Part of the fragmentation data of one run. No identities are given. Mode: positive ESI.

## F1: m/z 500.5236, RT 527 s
198.138 3
244.155 5
264.266 5
310.238 14
311.205 3
328.311 3
464.393 2
482.349 100
483.346 33
484.365 8

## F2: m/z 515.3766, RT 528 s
327.888 21
333.999 11
354.215 11
379.986 27
409.180 11
411.164 12
452.082 25
453.086 12
454.325 15
455.319 19
468.089 20
469.009 28
469.221 15
471.058 21
473.034 15
473.897 11
478.354 13
479.233 23
481.254 12
482.263 23
485.216 13
485.568 12
487.046 14
487.225 15
491.969 12
492.711 14
494.383 11
495.074 12
495.289 16
495.722 13
496.308 97
497.173 100
498.353 65
499.241 44
505.178 14
512.105 14

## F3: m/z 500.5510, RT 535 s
182.091 3
198.224 3
228.199 4
244.201 6
245.111 2
264.286 5
281.194 5
282.348 3
283.224 2
307.250 2
310.232 16
311.303 3
326.157 3
327.299 7
328.385 7
329.312 4
370.320 3
374.210 2
412.899 2
421.255 4
437.377 3
438.295 2
440.276 2
441.070 3
453.340 7
454.256 3
458.178 4
466.286 6
472.157 2
481.314 15
481.853 2
482.349 100
483.332 39
484.323 32
486.461 3

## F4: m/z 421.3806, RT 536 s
187.019 22
225.033 14
243.103 12
249.124 12
251.112 12
253.110 30
261.057 15
263.109 18
265.138 15
278.088 17
279.109 100
280.086 26
281.128 25
289.150 14
291.101 18
305.169 23
308.172 36
315.182 15
321.128 22
323.125 28
331.241 15
332.205 12
333.154 22
347.196 15
350.130 23
351.236 22
362.913 13
374.149 14
385.194 25
388.230 13
390.245 17
391.103 13
393.215 19
402.284 29
403.230 97
404.255 41

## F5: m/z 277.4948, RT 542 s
123.153 11
133.163 9
135.144 14
136.093 4
137.127 5
147.170 10
149.142 16
153.105 8
159.202 9
161.116 15
163.193 14
167.082 8
171.108 18
172.122 7
175.182 12
177.160 8
179.088 9
181.170 5
185.159 7
189.108 16
190.141 5
193.097 17
195.158 5
199.129 5
203.026 4
207.101 51
208.083 7
217.180 38
218.237 6
221.139 21
231.174 21
235.183 6
241.179 76
242.187 15
259.181 100
260.210 20

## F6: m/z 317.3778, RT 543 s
106.138 34
109.073 27
149.147 13
164.196 81
175.022 21
177.147 18
183.053 32
198.240 41
216.927 73
217.104 55
241.116 16
245.084 13
250.242 18
252.147 16
254.209 20
259.240 19
270.305 16
271.098 87
272.084 32
273.147 23
273.941 55
274.152 70
280.093 21
280.308 26
282.271 15
297.296 49
298.140 100
299.062 74
299.295 44
300.023 83
300.198 14
302.052 14
312.741 41

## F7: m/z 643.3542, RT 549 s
288.053 11
289.090 3
306.095 10
338.170 3
425.247 4
443.209 3
482.242 3
494.308 5
526.183 2
599.248 25
600.229 10
615.260 4
624.488 2
625.241 100
626.205 37
627.221 6

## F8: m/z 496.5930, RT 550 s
310.298 5
328.285 3
354.312 15
355.273 4
478.355 100
479.337 35
480.288 5

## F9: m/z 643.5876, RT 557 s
288.059 8
293.223 2
306.064 11
325.217 2
326.320 2
338.209 4
425.256 3
436.219 2
494.772 2
520.166 2
526.256 3
538.241 3
547.081 2
572.226 2
579.153 2
597.194 7
598.149 3
599.258 22
600.253 13
605.293 2
607.240 4
608.253 4
613.111 2
614.120 3
615.336 5
618.363 2
623.925 3
624.290 20
624.567 4
625.225 100
626.249 43
627.346 29

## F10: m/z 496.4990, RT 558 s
310.251 6
326.360 4
327.271 6
354.271 16
355.261 4
370.303 4
371.277 17
372.281 5
460.360 3
477.366 5
478.355 100
479.341 34
480.359 9

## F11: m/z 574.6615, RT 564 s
277.091 2
320.229 5
348.299 3
433.318 27
434.258 6
447.291 3
448.299 2
460.292 8
461.207 5
462.288 4
489.321 4
546.359 100
547.349 29
548.395 4
555.210 2

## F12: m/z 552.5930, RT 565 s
227.164 10
261.053 3
267.253 4
296.136 4
325.976 5
326.195 13
327.170 6
340.076 14
340.267 4
394.218 14
411.306 24
412.211 7
418.209 4
425.309 16
438.343 4
439.245 100
440.278 32
441.172 4
449.280 4
451.327 5
452.765 3
453.199 54
454.309 9
466.982 3
467.270 6
479.348 3
492.230 6
507.269 71
508.268 12
509.292 7
524.355 72
525.286 15
533.281 4
534.306 17
535.348 4
536.223 4

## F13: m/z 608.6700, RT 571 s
332.117 4
433.344 3
467.271 16
468.288 9
469.278 2
474.193 2
481.253 4
482.290 2
494.244 3
495.236 5
499.220 3
523.265 3
580.338 100
581.310 41
582.333 6
590.239 3
591.249 3

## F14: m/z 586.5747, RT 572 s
261.090 4
281.214 6
326.081 7
360.247 7
374.242 17
395.264 3
411.324 4
428.291 13
429.284 5
439.279 14
440.315 6
442.277 3
443.273 3
445.253 21
446.281 11
459.320 7
460.365 3
467.288 3
473.251 100
473.803 3
474.255 29
475.283 3
483.216 4
487.253 55
488.285 16
501.243 10
502.222 3
513.310 7
541.311 82
542.328 24
543.364 8
558.296 99
559.299 32
560.326 4
568.275 17
569.239 4

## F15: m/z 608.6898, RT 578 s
467.298 19
468.275 9
469.217 2
477.187 2
481.274 4
482.358 3
494.279 6
495.208 5
564.340 3
580.326 100
581.288 44
582.313 6
589.352 4
590.277 10
591.329 4
592.268 3

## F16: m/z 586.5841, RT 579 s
253.168 8
319.216 27
329.133 11
332.136 7
360.118 8
374.174 10
428.200 18
429.212 13
439.267 15
445.293 18
446.306 16
459.281 10
460.269 10
473.237 91
474.221 19
475.212 7
487.187 50
487.252 7
488.305 14
501.315 8
513.327 14
524.220 7
527.045 9
533.460 8
541.247 74
542.018 14
542.281 25
558.282 100
559.330 30
567.242 16
567.444 9
568.251 52
569.235 26
569.441 7
569.956 8
570.260 12

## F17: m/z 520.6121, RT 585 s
184.034 23
266.130 4
318.306 3
320.234 4
332.106 8
333.170 7
333.991 3
335.159 4
365.161 4
390.187 6
408.162 6
412.103 3
412.383 5
420.207 5
425.132 6
446.241 5
448.363 35
449.176 5
452.241 5
457.168 5
458.146 4
460.086 6
462.087 4
462.351 4
463.233 6
470.407 4
483.265 11
485.361 4
493.244 5
501.278 15
502.292 100
503.311 59
504.320 42
506.557 4
510.684 4
512.255 4

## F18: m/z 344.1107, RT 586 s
233.101 4
244.943 3
251.178 3
268.165 11
270.272 2
278.170 10
279.178 3
280.273 3
282.249 6
296.244 13
297.022 7
297.249 3
298.180 2
299.230 2
300.312 19
301.251 4
314.277 100
315.029 3
315.339 19
316.283 4
324.233 28
325.170 6
325.836 3
337.337 2

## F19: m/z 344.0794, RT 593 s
120.141 30
163.106 10
184.227 36
186.201 62
187.174 10
240.206 17
242.970 9
244.940 59
265.959 10
279.178 8
281.129 13
282.074 14
282.913 8
283.295 24
284.182 21
284.344 7
286.192 9
286.897 8
296.185 22
297.928 9
298.223 27
300.330 38
301.083 12
301.282 8
307.199 9
314.271 100
315.265 51
322.108 23
323.196 14
324.187 79
325.036 24
326.265 54
327.148 10
342.001 10
342.276 22

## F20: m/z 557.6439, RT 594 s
233.138 30
247.004 14
277.201 69
293.169 15
321.213 14
343.163 14
354.147 15
359.113 16
447.243 53
459.122 14
478.286 19
494.318 19
495.130 20
497.210 17
509.994 16
510.218 19
511.003 16
511.362 26
512.104 23
513.215 17
515.260 24
516.034 19
520.291 25
524.297 15
527.322 18
528.229 18
529.296 14
534.936 14
535.774 14
538.350 100
538.864 18
539.303 74
540.304 85
541.152 25
541.364 20
546.632 16

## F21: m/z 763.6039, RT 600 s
369.134 7
423.225 8
424.161 3
429.293 2
441.150 17
442.172 4
465.143 10
466.055 3
477.209 4
478.190 3
491.185 20
492.069 3
495.152 4
496.245 3
519.214 6
520.306 3
545.144 12
546.183 3
563.169 15
617.226 8
618.251 3
635.278 3
665.174 7
666.178 7
691.187 39
692.167 20
693.197 5
703.305 2
717.069 2
719.299 100
720.250 68
721.286 16
743.115 3
744.162 3
745.280 5
761.413 3

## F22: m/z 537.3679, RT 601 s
170.163 14
199.053 36
199.987 9
213.191 12
227.182 6
229.101 14
243.115 9
258.979 9
271.321 14
279.135 10
287.130 54
288.138 15
296.274 11
297.293 9
303.060 18
315.194 8
331.284 11
335.991 6
380.053 9
390.023 10
425.194 100
426.255 14
441.306 8
465.169 24
476.932 8
490.371 9
493.377 18
502.147 14
503.191 10
518.191 12
519.107 10
519.330 13
520.295 20
521.250 35
526.898 6
535.803 6

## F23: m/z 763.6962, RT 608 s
338.180 15
339.133 10
423.155 10
441.196 14
465.190 13
466.290 9
491.215 10
495.212 10
577.522 26
622.232 12
682.208 14
690.291 15
691.223 29
692.209 20
701.270 17
703.808 10
715.166 21
716.156 29
717.247 32
718.198 22
719.307 100
720.296 61
727.227 18
732.148 10
743.210 69
743.441 37
744.374 73
744.830 12
745.298 100
745.976 12
746.402 72
753.310 11
754.096 13
757.322 30
758.391 20
761.442 36

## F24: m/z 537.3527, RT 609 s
199.077 12
215.138 15
236.092 40
238.108 20
240.059 19
271.131 17
287.092 31
294.109 22
298.266 12
303.122 20
321.165 13
339.261 12
375.147 12
408.294 15
413.226 13
418.399 11
419.139 12
425.189 87
426.196 20
436.255 14
465.231 18
477.239 12
478.290 20
479.156 13
491.208 17
492.232 14
494.302 21
499.327 14
502.188 12
517.274 41
518.241 100
519.256 53
520.276 97
521.078 31
521.396 42
527.155 25

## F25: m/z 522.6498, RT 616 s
184.067 26
504.307 100
505.293 31
506.316 6

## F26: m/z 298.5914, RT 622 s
153.084 22
219.209 29
219.844 100
234.207 20
253.115 36
257.020 35
258.022 34
263.210 55
268.178 91
270.866 22
279.302 30
280.240 28

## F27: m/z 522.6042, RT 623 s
180.061 4
184.053 26
192.162 3
293.304 3
305.115 4
315.049 4
354.248 4
361.125 3
364.713 3
379.780 2
384.084 5
398.200 5
405.024 4
411.212 3
424.113 3
447.256 3
448.484 3
451.335 2
459.493 4
463.046 3
463.295 3
464.239 3
464.409 2
465.332 3
475.224 3
478.219 6
479.879 3
481.055 7
482.058 6
483.180 5
500.037 3
502.111 3
503.284 6
504.341 100
505.311 41
506.344 15

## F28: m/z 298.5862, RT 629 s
138.178 3
163.022 2
165.116 8
179.022 2
181.210 3
190.997 3
199.033 6
199.927 3
219.053 7
233.122 3
234.271 3
237.116 3
239.099 3
242.208 2
251.271 6
252.240 2
253.032 2
255.084 2
258.209 7
261.247 12
263.138 4
269.084 4
279.204 100
279.993 9
280.186 14
281.000 4
281.245 5
281.711 4
283.147 3

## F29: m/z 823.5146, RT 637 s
477.257 15
526.272 29
527.173 19
564.238 16
695.220 19
751.438 19
756.987 16
759.279 16
760.303 28
761.305 19
763.080 14
769.248 17
770.268 18
775.515 27
776.125 16
777.467 14
778.362 25
779.409 14
785.069 51
785.239 15
786.114 31
787.115 20
788.300 15
791.169 16
802.762 17
803.147 60
803.431 42
803.637 18
804.411 100
805.205 73
805.433 38
805.935 18
806.425 40
814.303 16
814.712 14
821.549 19

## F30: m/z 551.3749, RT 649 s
236.101 65
238.084 19
273.130 30
274.153 10
287.149 15
294.110 49
299.107 37
343.230 11
349.106 13
350.055 10
351.111 12
352.233 11
393.167 12
394.250 17
395.188 12
407.106 9
424.229 12
425.137 41
434.259 38
451.003 10
453.173 18
465.124 14
476.321 100
477.274 30
506.179 10
507.198 15
509.276 10
515.289 16
522.870 13
532.122 22
532.506 17
533.098 25
533.381 36
534.283 53
535.370 17
543.486 9

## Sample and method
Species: Fungi
Acquired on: amaZon X
Preparation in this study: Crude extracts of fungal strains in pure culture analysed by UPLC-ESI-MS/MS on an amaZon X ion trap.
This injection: method: UPLC-ESI-MS/MS, amaZon X; material: crude extract of pure fungal culture; setting: root endosphere isolate
Project: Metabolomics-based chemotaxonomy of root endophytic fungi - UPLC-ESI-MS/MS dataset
